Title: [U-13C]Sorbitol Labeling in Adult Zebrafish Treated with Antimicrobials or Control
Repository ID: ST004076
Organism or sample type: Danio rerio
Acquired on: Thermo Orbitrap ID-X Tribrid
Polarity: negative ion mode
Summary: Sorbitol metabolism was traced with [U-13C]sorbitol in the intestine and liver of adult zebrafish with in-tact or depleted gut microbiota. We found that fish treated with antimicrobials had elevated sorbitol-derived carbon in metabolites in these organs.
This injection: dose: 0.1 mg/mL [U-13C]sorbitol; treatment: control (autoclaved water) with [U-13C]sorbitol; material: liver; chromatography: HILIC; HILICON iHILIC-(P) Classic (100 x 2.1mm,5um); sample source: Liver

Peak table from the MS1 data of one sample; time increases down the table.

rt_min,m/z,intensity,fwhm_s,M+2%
16.54,78.959,2.7e4,5,-
16.54,174.952,1.6e4,5,-
16.55,87.009,6.4e3,11,-
16.56,118.993,1.3e4,26,-
16.57,174.952,1.3e4,3,-
16.60,112.999,9.4e3,48,-
16.60,99.007,3.9e3,6,-
16.61,78.959,2.9e4,8,-
16.62,121.031,6.7e3,4,-
16.63,174.961,4.1e4,82,-
16.63,98.025,3.1e3,5,-
16.64,174.952,1.4e4,5,-
16.65,101.061,2.6e3,15,-
16.67,88.004,2.9e3,9,-
16.67,156.951,2.7e3,4,-
16.68,78.959,2.4e4,3,-
16.68,157.087,3.2e3,45,-
16.69,125.900,3.7e4,7,-
16.69,78.959,2.9e4,4,-
16.69,121.031,5.8e3,4,-
16.69,176.935,3.2e3,35,-
16.70,95.025,2.6e3,2,-
16.71,78.959,3.0e4,3,-
16.72,103.040,2.9e4,65,-
16.76,147.030,2.9e3,5,-
16.77,120.038,1.7e4,7,-
16.77,248.975,3.3e3,7,-
16.77,82.041,2.7e3,5,-
16.78,68.996,3.7e4,6,-
16.78,124.041,3.9e3,5,-
16.78,173.423,3.0e3,4,-
16.79,174.952,1.4e4,10,-
16.79,121.031,6.1e3,10,-
16.79,92.025,2.7e3,5,-
16.80,99.008,3.1e3,8,-
16.81,117.020,4.1e3,5,-
16.83,78.959,2.8e4,7,-
16.84,87.009,5.5e3,3,-
16.89,270.103,3.8e3,4,-
16.89,130.060,2.6e3,10,-
